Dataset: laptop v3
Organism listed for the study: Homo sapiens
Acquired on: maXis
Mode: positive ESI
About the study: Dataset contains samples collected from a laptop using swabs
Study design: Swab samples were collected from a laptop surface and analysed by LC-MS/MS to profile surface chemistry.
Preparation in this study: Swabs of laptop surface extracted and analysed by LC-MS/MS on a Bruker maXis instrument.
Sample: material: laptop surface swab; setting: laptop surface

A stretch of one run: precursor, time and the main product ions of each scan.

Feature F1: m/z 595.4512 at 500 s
595.453 = 100
593.420 = 30
313.200 = 17
317.172 = 11
457.319 = 9
199.099 = 9
592.423 = 9
158.960 = 7
380.974 = 7
564.125 = 7
133.100 = 6
163.114 = 6
181.078 = 6
322.938 = 6
161.972 = 6
259.123 = 6
570.890 = 6
184.888 = 5
343.202 = 5
358.275 = 5
506.811 = 5
347.669 = 5

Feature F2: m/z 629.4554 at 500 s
629.462 = 100
173.153 = 47
115.110 = 39
214.159 = 39
345.201 = 38
627.470 = 32
563.423 = 31
117.089 = 28
174.152 = 25
311.214 = 25
387.270 = 24
626.933 = 24
543.385 = 23
626.429 = 23
272.197 = 21
231.196 = 21
626.443 = 18
545.371 = 17
561.424 = 17
627.899 = 17
347.213 = 16
627.951 = 16

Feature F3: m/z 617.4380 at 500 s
617.438 = 100
333.166 = 24
615.416 = 14
615.075 = 10
334.175 = 9
331.152 = 5
615.118 = 5
240.958 = 5
361.204 = 5
615.505 = 5
615.742 = 5
359.221 = 4
359.182 = 4
335.180 = 4
315.149 = 3
614.434 = 3
243.135 = 3
354.312 = 3
503.388 = 3
64.918 = 3
486.863 = 3
573.907 = 3

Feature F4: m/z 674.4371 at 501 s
640.446 = 100
640.945 = 96
641.449 = 38
671.500 = 17
641.940 = 15
417.225 = 12
537.402 = 10
432.357 = 7
672.499 = 6
642.454 = 6
317.179 = 6
391.243 = 4
415.200 = 4
419.239 = 4
639.637 = 4
639.943 = 4
235.129 = 4
347.218 = 4
265.964 = 4
639.429 = 3
365.129 = 3
605.428 = 3

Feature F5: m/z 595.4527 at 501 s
595.448 = 100
593.432 = 18
313.199 = 14
211.102 = 7
577.437 = 7
186.141 = 6
357.188 = 6
457.316 = 6
125.112 = 6
314.218 = 6
269.252 = 5
592.424 = 5
342.205 = 5
158.041 = 5
255.061 = 5
573.707 = 5
250.150 = 5
315.165 = 5
282.185 = 5
163.033 = 5
251.135 = 5
253.884 = 5

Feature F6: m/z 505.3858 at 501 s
505.384 = 100
270.227 = 10
417.328 = 10
184.898 = 9
184.109 = 9
242.210 = 9
142.965 = 9
266.145 = 9
227.175 = 8
503.405 = 8
207.011 = 8
219.131 = 8
122.074 = 8
449.354 = 8
412.375 = 8
458.245 = 8
174.995 = 8
487.328 = 8
111.082 = 7
214.173 = 7
503.366 = 7
161.098 = 7

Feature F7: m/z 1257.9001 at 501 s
1257.905 = 100
216.879 = 8
359.115 = 8
1173.295 = 8
823.444 = 7
285.905 = 7
433.214 = 7
705.018 = 7
1189.734 = 7
749.523 = 7
370.096 = 6
169.098 = 6
358.181 = 6
488.698 = 6
708.507 = 6
547.279 = 6
990.213 = 6
1013.823 = 6
503.406 = 6
515.218 = 6
1108.406 = 6
901.552 = 6

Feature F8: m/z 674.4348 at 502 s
640.442 = 100
640.943 = 82
641.447 = 27
641.948 = 15
417.221 = 14
671.494 = 14
672.505 = 14
391.244 = 6
317.173 = 6
642.433 = 6
345.196 = 5
639.430 = 5
672.443 = 4
642.953 = 4
337.110 = 4
672.914 = 4
200.949 = 4
334.198 = 3
183.096 = 3
265.961 = 3
361.231 = 3
377.191 = 3

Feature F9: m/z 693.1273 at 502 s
693.126 = 100
691.475 = 62
691.509 = 58
691.502 = 38
690.492 = 29
690.453 = 22
676.186 = 22
675.428 = 19
689.460 = 19
666.451 = 18
675.680 = 17
226.953 = 14
216.918 = 14
584.761 = 13
660.944 = 13
380.248 = 12
665.204 = 12
690.594 = 12
689.679 = 12
640.944 = 12
675.083 = 12
675.884 = 12

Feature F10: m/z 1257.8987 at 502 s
1257.902 = 100
226.946 = 21
1079.394 = 14
642.488 = 14
641.471 = 14
353.242 = 12
104.105 = 12
425.188 = 11
330.161 = 11
892.563 = 11
1033.763 = 11
427.841 = 11
799.843 = 10
233.084 = 10
593.865 = 10
469.233 = 10
679.507 = 10
626.110 = 10
215.084 = 10
496.337 = 10
638.104 = 10
715.447 = 10

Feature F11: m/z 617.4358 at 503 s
617.435 = 100
333.166 = 11
614.437 = 7
615.442 = 6
359.178 = 4
361.199 = 4
334.181 = 4
573.439 = 4
359.224 = 3
467.334 = 3
571.426 = 3
615.580 = 3
301.677 = 3
123.003 = 3
193.074 = 3
331.227 = 3
593.400 = 3
298.281 = 3
270.120 = 2
360.234 = 2
161.146 = 2
282.231 = 2

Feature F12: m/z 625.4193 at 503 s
625.421 = 100
623.471 = 21
173.152 = 14
185.137 = 13
545.371 = 13
601.398 = 12
115.109 = 12
427.295 = 11
622.432 = 10
561.035 = 9
429.281 = 8
560.489 = 8
85.099 = 8
622.450 = 8
283.164 = 8
345.199 = 8
189.052 = 8
574.234 = 8
623.083 = 8
244.159 = 8
503.847 = 7
530.027 = 7
